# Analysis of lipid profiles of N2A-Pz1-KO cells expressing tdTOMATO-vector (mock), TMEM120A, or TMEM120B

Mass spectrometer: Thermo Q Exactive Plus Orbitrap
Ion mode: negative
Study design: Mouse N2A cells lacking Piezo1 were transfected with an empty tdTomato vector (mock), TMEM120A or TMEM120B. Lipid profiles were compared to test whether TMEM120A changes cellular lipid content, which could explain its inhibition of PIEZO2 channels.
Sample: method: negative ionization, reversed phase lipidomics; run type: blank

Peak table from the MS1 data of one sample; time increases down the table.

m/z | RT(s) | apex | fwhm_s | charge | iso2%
320.8416 | 1264 | 1.9e4 | 12 | - | -
264.0431 | 1264 | 1.9e4 | 11 | - | -
368.3613 | 1264 | 2.0e4 | 4 | - | -
290.9846 | 1265 | 2.2e4 | 30 | - | -
627.9483 | 1265 | 2.1e4 | 5 | - | -
484.9528 | 1265 | 1.8e4 | 6 | - | -
259.1186 | 1266 | 1.8e4 | 8 | - | -
243.1965 | 1266 | 1.8e4 | 7 | - | -
200.8589 | 1266 | 2.1e4 | 11 | - | -
624.9193 | 1267 | 5.8e4 | 144 | - | -
432.0128 | 1267 | 2.8e4 | 32 | - | -
425.2756 | 1267 | 2.6e4 | 53 | - | -
293.0284 | 1267 | 2.5e4 | 11 | - | -
313.1915 | 1267 | 2.2e4 | 6 | - | -
395.9496 | 1267 | 2.2e4 | 9 | - | -
410.9815 | 1267 | 1.9e4 | 7 | - | -
485.0044 | 1267 | 1.8e4 | 8 | - | -
444.9727 | 1267 | 2.7e4 | 120 | - | -
544.9657 | 1267 | 2.3e4 | 60 | - | -
665.3547 | 1267 | 2.0e4 | 4 | - | -
229.1808 | 1267 | 1.9e4 | 12 | - | -
257.2398 | 1268 | 7.2e4 | 6 | - | -
211.0588 | 1268 | 3.4e4 | 71 | - | -
266.9628 | 1268 | 2.1e4 | 12 | - | -
213.1132 | 1268 | 2.0e4 | 35 | - | -
244.9531 | 1268 | 2.0e4 | 25 | - | -
211.0643 | 1268 | 3.7e4 | 8 | - | -
369.3008 | 1268 | 2.3e4 | 46 | - | -
313.0783 | 1268 | 2.2e4 | 32 | - | -
450.0090 | 1268 | 2.0e4 | 10 | - | -
608.9905 | 1268 | 1.9e4 | 5 | - | -
432.0500 | 1268 | 1.8e4 | 11 | - | -
290.9845 | 1269 | 2.1e4 | 5 | - | -
314.9784 | 1269 | 2.1e4 | 6 | - | -
426.8891 | 1269 | 1.8e4 | 20 | - | -
425.9117 | 1269 | 1.7e4 | 18 | - | -
423.2257 | 1269 | 3.0e4 | 18 | - | -
257.1393 | 1269 | 1.9e4 | 4 | - | -
541.3381 | 1269 | 1.9e4 | 5 | - | -
384.9971 | 1269 | 1.9e4 | 12 | - | -
498.1702 | 1269 | 1.9e4 | 5 | - | -
239.1289 | 1270 | 5.9e4 | 8 | - | -
537.0163 | 1270 | 2.3e4 | 6 | - | -
611.2768 | 1270 | 2.0e4 | 11 | - | -
205.0367 | 1270 | 5.2e4 | 47 | - | -
239.2017 | 1270 | 2.1e4 | 7 | - | -
343.9971 | 1270 | 2.0e4 | 6 | - | -
235.9736 | 1270 | 1.8e4 | 3 | - | -
430.0578 | 1271 | 3.7e4 | 19 | - | -
216.9340 | 1271 | 2.4e4 | 53 | - | -
412.3430 | 1271 | 1.9e4 | 23 | - | -
591.0531 | 1271 | 1.8e4 | 4 | - | -
344.1272 | 1272 | 2.7e4 | 19 | - | -
391.0038 | 1272 | 2.1e4 | 7 | - | -
303.9724 | 1272 | 2.0e4 | 12 | - | -
397.3321 | 1272 | 1.9e4 | 23 | - | -
283.9530 | 1272 | 5.5e4 | 77 | - | -
259.9085 | 1272 | 1.8e4 | 8 | - | -
264.0301 | 1272 | 1.8e4 | 11 | - | -
313.0784 | 1272 | 1.7e4 | 2 | - | -
345.9685 | 1273 | 7.4e4 | 371 | - | -
285.9501 | 1273 | 2.5e4 | 8 | - | -
319.8642 | 1273 | 2.1e4 | 7 | - | -
489.9871 | 1273 | 2.0e4 | 13 | - | -
239.0911 | 1273 | 1.8e4 | 31 | - | -
708.8960 | 1273 | 2.0e4 | 19 | - | -
394.9755 | 1273 | 1.7e4 | 6 | - | -
299.1490 | 1273 | 1.7e4 | 10 | - | -
239.1289 | 1274 | 7.3e4 | 19 | - | -
239.0955 | 1274 | 6.4e4 | 6 | - | -
316.9787 | 1274 | 5.9e4 | 275 | - | -
365.2364 | 1274 | 2.6e4 | 6 | - | -
455.9943 | 1274 | 1.9e4 | 4 | - | -
645.2603 | 1274 | 1.9e4 | 4 | - | -
347.9655 | 1274 | 3.7e4 | 22 | - | -
483.1512 | 1274 | 1.8e4 | 4 | - | -
571.9904 | 1275 | 1.9e4 | 7 | - | -
255.1966 | 1275 | 2.6e4 | 84 | - | -
304.9712 | 1275 | 2.3e4 | 36 | - | -
257.1758 | 1275 | 2.0e4 | 44 | - | -
347.0419 | 1275 | 1.9e4 | 9 | - | -
391.0038 | 1275 | 1.8e4 | 36 | - | -
394.1749 | 1276 | 3.3e4 | 32 | - | -
258.9005 | 1276 | 2.1e4 | 64 | - | -
244.9531 | 1276 | 1.9e4 | 10 | - | -
475.0301 | 1276 | 1.7e4 | 18 | - | -
273.0979 | 1276 | 1.7e4 | 7 | - | -
418.3253 | 1276 | 2.1e4 | 36 | - | -
389.2696 | 1276 | 1.9e4 | 6 | - | -
235.9791 | 1277 | 2.5e4 | 6 | - | -
289.9020 | 1277 | 2.0e4 | 31 | - | -
461.1588 | 1277 | 1.8e4 | 13 | - | -
350.0097 | 1277 | 1.7e4 | 28 | - | -
477.1975 | 1277 | 1.7e4 | 14 | - | -
341.2695 | 1277 | 1.9e4 | 12 | - | -
248.0800 | 1278 | 2.2e4 | 4 | - | -
552.9068 | 1278 | 2.4e4 | 22 | - | -
450.0089 | 1278 | 1.9e4 | 8 | - | -
264.1605 | 1278 | 1.9e4 | 20 | - | -
285.9501 | 1279 | 2.3e4 | 14 | - | -
254.2207 | 1279 | 1.9e4 | 17 | - | -
573.0724 | 1279 | 1.8e4 | 3 | - | -
509.9745 | 1280 | 5.0e4 | 228 | - | -
512.9490 | 1280 | 2.6e4 | 33 | - | -
313.2383 | 1280 | 2.5e4 | 21 | - | -
266.0155 | 1280 | 1.8e4 | 7 | - | -
501.2418 | 1280 | 6.2e4 | 196 | - | -
343.1760 | 1280 | 1.8e4 | 12 | - | -
309.2046 | 1281 | 2.2e4 | 13 | - | -
373.9915 | 1281 | 2.1e4 | 47 | - | -
313.0783 | 1281 | 1.8e4 | 6 | - | -
355.9972 | 1281 | 1.8e4 | 3 | - | -
313.1914 | 1281 | 2.2e4 | 12 | - | -
623.9535 | 1282 | 4.6e4 | 95 | - | -
239.0955 | 1282 | 4.5e4 | 8 | - | -
416.0218 | 1282 | 2.4e4 | 27 | - | -
300.9731 | 1282 | 2.2e4 | 16 | - | -
341.1087 | 1282 | 2.1e4 | 67 | - | -
290.9845 | 1282 | 1.9e4 | 9 | - | -
227.0925 | 1282 | 1.8e4 | 7 | - | -
257.0042 | 1282 | 1.7e4 | 4 | - | -
496.9725 | 1282 | 2.9e4 | 43 | - | -
422.9372 | 1282 | 2.1e4 | 29 | - | -
302.9941 | 1283 | 7.2e4 | 171 | - | -
623.5732 | 1283 | 2.5e4 | 17 | - | -
366.0328 | 1283 | 1.9e4 | 20 | - | -
363.9849 | 1283 | 1.8e4 | 26 | - | -
694.9576 | 1283 | 2.0e4 | 4 | - | -
219.8553 | 1283 | 1.8e4 | 3 | - | -
287.0395 | 1283 | 1.8e4 | 22 | - | -
407.0597 | 1284 | 2.6e4 | 100 | - | -
269.0882 | 1284 | 2.2e4 | 29 | - | -
467.3027 | 1284 | 1.8e4 | 22 | - | -
241.1082 | 1284 | 3.2e4 | 40 | - | -
316.0596 | 1284 | 2.3e4 | 23 | - | -
299.1490 | 1284 | 2.1e4 | 13 | - | -
498.1702 | 1284 | 1.9e4 | 15 | - | -
671.0060 | 1284 | 1.8e4 | 7 | - | -
343.0511 | 1285 | 5.3e4 | 11 | - | -
373.2746 | 1285 | 2.1e4 | 23 | - | -
484.9527 | 1285 | 2.1e4 | 47 | - | -
229.1808 | 1285 | 1.9e4 | 4 | - | -
611.2767 | 1285 | 1.8e4 | 7 | - | -
469.2027 | 1285 | 2.4e4 | 70 | - | -
502.2450 | 1285 | 1.9e4 | 8 | - | -
733.9523 | 1285 | 1.9e4 | 5 | - | -
248.0800 | 1285 | 1.8e4 | 6 | - | -
243.1601 | 1286 | 2.3e4 | 48 | - | -
448.2736 | 1286 | 4.4e4 | 72 | - | -
455.1871 | 1286 | 2.6e4 | 57 | - | -
313.0783 | 1286 | 2.3e4 | 3 | - | -
482.2577 | 1286 | 2.0e4 | 32 | - | -
365.2364 | 1286 | 2.0e4 | 5 | - | -
418.3253 | 1286 | 1.8e4 | 3 | - | -
227.0925 | 1286 | 1.8e4 | 5 | - | -
411.3479 | 1286 | 1.8e4 | 11 | - | -
293.0283 | 1287 | 2.0e4 | 12 | - | -
257.0042 | 1287 | 1.9e4 | 6 | - | -
239.0953 | 1287 | 4.7e4 | 2 | - | -
432.9897 | 1287 | 2.2e4 | 43 | - | -
457.9878 | 1287 | 1.8e4 | 5 | - | -
213.0767 | 1287 | 1.8e4 | 21 | - | -
319.2407 | 1288 | 3.4e4 | 48 | - | -
491.8690 | 1288 | 2.6e4 | 21 | - | -
286.2022 | 1288 | 2.1e4 | 20 | - | -
241.0693 | 1288 | 2.0e4 | 9 | - | -
422.9900 | 1288 | 2.0e4 | 32 | - | -
238.9942 | 1288 | 1.8e4 | 26 | - | -
487.9272 | 1288 | 1.8e4 | 7 | - | -
432.0500 | 1288 | 1.8e4 | 8 | - | -
257.2398 | 1288 | 7.4e4 | 8 | - | -
341.0922 | 1288 | 7.1e4 | 393 | - | -
310.9720 | 1288 | 2.2e4 | 26 | - | -
258.9311 | 1288 | 2.0e4 | 25 | - | -
343.1760 | 1288 | 1.9e4 | 8 | - | -
213.1132 | 1288 | 1.7e4 | 27 | - | -
215.1652 | 1289 | 2.2e4 | 17 | - | -
290.9846 | 1289 | 2.1e4 | 24 | - | -
299.2226 | 1289 | 2.7e4 | 16 | - | -
596.0346 | 1289 | 2.6e4 | 51 | - | -
210.0383 | 1289 | 2.0e4 | 17 | - | -
259.1185 | 1290 | 2.1e4 | 4 | - | -
265.0386 | 1290 | 2.4e4 | 80 | - | -
201.0769 | 1291 | 2.5e4 | 71 | - | -
341.2695 | 1291 | 2.2e4 | 11 | - | -
508.9971 | 1291 | 2.5e4 | 119 | - | -
213.0151 | 1291 | 1.8e4 | 6 | - | -
503.2055 | 1292 | 2.7e4 | 37 | - | -
285.0830 | 1292 | 1.9e4 | 15 | - | -
257.1758 | 1292 | 1.9e4 | 3 | - | -
433.0448 | 1292 | 1.7e4 | 9 | - | -
510.2890 | 1293 | 2.1e4 | 35 | - | -
430.9689 | 1293 | 2.1e4 | 6 | - | -
313.1914 | 1293 | 1.9e4 | 6 | - | -
244.9531 | 1293 | 1.7e4 | 16 | - | -
314.0602 | 1294 | 2.1e4 | 16 | - | -
464.0150 | 1294 | 1.9e4 | 6 | - | -
235.9791 | 1294 | 1.9e4 | 18 | - | -
475.0302 | 1294 | 1.8e4 | 7 | - | -
342.9842 | 1294 | 1.8e4 | 8 | - | -
